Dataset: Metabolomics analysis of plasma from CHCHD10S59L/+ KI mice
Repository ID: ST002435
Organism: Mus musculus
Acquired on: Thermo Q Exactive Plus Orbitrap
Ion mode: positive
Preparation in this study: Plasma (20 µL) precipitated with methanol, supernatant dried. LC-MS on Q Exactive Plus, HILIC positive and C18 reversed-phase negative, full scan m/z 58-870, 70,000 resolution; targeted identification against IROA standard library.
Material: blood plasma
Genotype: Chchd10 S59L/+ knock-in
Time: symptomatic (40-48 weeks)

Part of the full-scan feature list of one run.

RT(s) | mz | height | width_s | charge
540 | 158.118 | 2.4e5 | 10 | -
540 | 261.145 | 7.4e5 | 3 | 1
541 | 114.092 | 5.3e5 | 9 | -
541 | 73.029 | 2.0e5 | 2 | -
541 | 173.093 | 2.7e5 | 5 | 1
542 | 344.219 | 2.7e5 | 4 | 1
542 | 717.557 | 2.1e5 | 4 | 1
543 | 74.061 | 4.9e5 | 2 | -
543 | 112.076 | 6.4e5 | 12 | -
543 | 638.441 | 3.2e5 | 4 | -
543 | 73.029 | 2.1e5 | 3 | -
543 | 276.181 | 6.6e5 | 4 | 1
544 | 238.055 | 2.0e5 | 3 | -
544 | 216.073 | 4.3e5 | 3 | 1
544 | 594.379 | 2.7e5 | 5 | 1
545 | 157.098 | 8.6e5 | 4 | 1
545 | 74.061 | 4.9e5 | 2 | -
546 | 202.083 | 5.0e5 | 3 | 1
546 | 120.066 | 3.2e5 | 6 | -
547 | 68.050 | 2.8e5 | 4 | -
547 | 176.030 | 2.2e5 | 4 | -
547 | 73.029 | 2.0e5 | 5 | -
547 | 74.061 | 4.7e5 | 5 | -
547 | 102.092 | 4.1e5 | 22 | 1
547 | 114.056 | 3.7e5 | 13 | -
547 | 247.058 | 2.4e5 | 3 | -
547 | 324.193 | 2.0e5 | 3 | -
548 | 608.467 | 1.2e6 | 3 | 1
548 | 114.092 | 5.6e5 | 15 | -
549 | 216.098 | 1.6e6 | 3 | 1
549 | 190.083 | 7.4e5 | 3 | 1
550 | 142.948 | 2.6e5 | 23 | -
550 | 552.404 | 2.8e5 | 4 | 1
551 | 703.541 | 4.9e5 | 4 | 1
551 | 570.357 | 2.6e5 | 3 | 1
552 | 100.076 | 3.6e5 | 12 | -
552 | 295.130 | 4.6e5 | 3 | 1
552 | 164.930 | 2.5e5 | 17 | -
552 | 74.061 | 4.7e5 | 6 | -
552 | 290.161 | 4.9e5 | 4 | 1
552 | 572.373 | 2.1e5 | 4 | 1
553 | 73.085 | 5.3e5 | 2 | -
553 | 594.451 | 2.4e5 | 3 | 1
553 | 247.141 | 2.3e5 | 4 | -
553 | 119.084 | 4.2e5 | 4 | -
553 | 58.066 | 2.2e5 | 2 | -
553 | 148.133 | 4.0e5 | 3 | -
553 | 130.159 | 3.8e5 | 36 | -
554 | 73.085 | 5.2e5 | 3 | -
554 | 73.029 | 2.2e5 | 5 | -
554 | 606.451 | 5.7e5 | 3 | 1
554 | 262.166 | 1.9e5 | 5 | -
554 | 550.388 | 8.2e5 | 4 | 1
554 | 596.358 | 2.9e5 | 3 | -
555 | 176.129 | 1.8e5 | 4 | -
555 | 112.076 | 5.5e5 | 5 | -
555 | 60.045 | 2.7e5 | 1 | -
555 | 73.029 | 2.1e5 | 2 | -
555 | 102.128 | 2.3e5 | 67 | -
556 | 86.061 | 6.2e5 | 6 | -
556 | 538.388 | 6.1e5 | 4 | 1
556 | 508.378 | 2.5e5 | 4 | 1
557 | 144.102 | 9.2e5 | 5 | 1
557 | 120.102 | 4.6e5 | 32 | -
557 | 70.066 | 5.9e5 | 5 | -
557 | 590.323 | 5.8e5 | 3 | 1
557 | 606.297 | 1.9e5 | 2 | 1
557 | 104.071 | 4.7e5 | 12 | -
557 | 74.061 | 4.2e5 | 5 | -
557 | 132.139 | 2.6e5 | 5 | -
558 | 59.061 | 3.4e5 | 12 | -
558 | 580.435 | 1.2e6 | 3 | 1
558 | 246.109 | 2.5e5 | 4 | -
558 | 571.362 | 2.5e5 | 3 | 1
558 | 112.076 | 6.3e5 | 11 | -
559 | 84.045 | 1.5e6 | 4 | 1
559 | 102.056 | 1.1e6 | 5 | 1
559 | 192.025 | 6.0e5 | 4 | -
559 | 171.077 | 1.9e5 | 6 | -
559 | 189.087 | 2.2e5 | 5 | -
559 | 346.223 | 1.9e5 | 3 | 1
560 | 311.125 | 2.9e5 | 4 | 1
560 | 548.373 | 1.0e6 | 3 | 1
560 | 166.087 | 4.7e5 | 28 | 1
561 | 566.323 | 1.1e6 | 4 | 1
561 | 70.066 | 5.2e5 | 2 | -
561 | 582.298 | 2.8e5 | 4 | 1
561 | 506.362 | 4.7e5 | 3 | 1
561 | 536.373 | 2.4e5 | 4 | 1
562 | 173.021 | 3.0e5 | 5 | -
562 | 114.092 | 5.6e5 | 8 | -
562 | 125.000 | 4.1e5 | 5 | -
562 | 582.425 | 2.6e5 | 3 | 1
562 | 97.040 | 1.9e5 | 16 | -
562 | 562.329 | 1.1e6 | 4 | 1
562 | 98.985 | 8.5e5 | 6 | -
562 | 602.350 | 6.3e5 | 3 | 1
562 | 70.066 | 6.0e5 | 5 | -
563 | 60.045 | 3.8e5 | 7 | -
563 | 86.061 | 5.9e5 | 2 | -
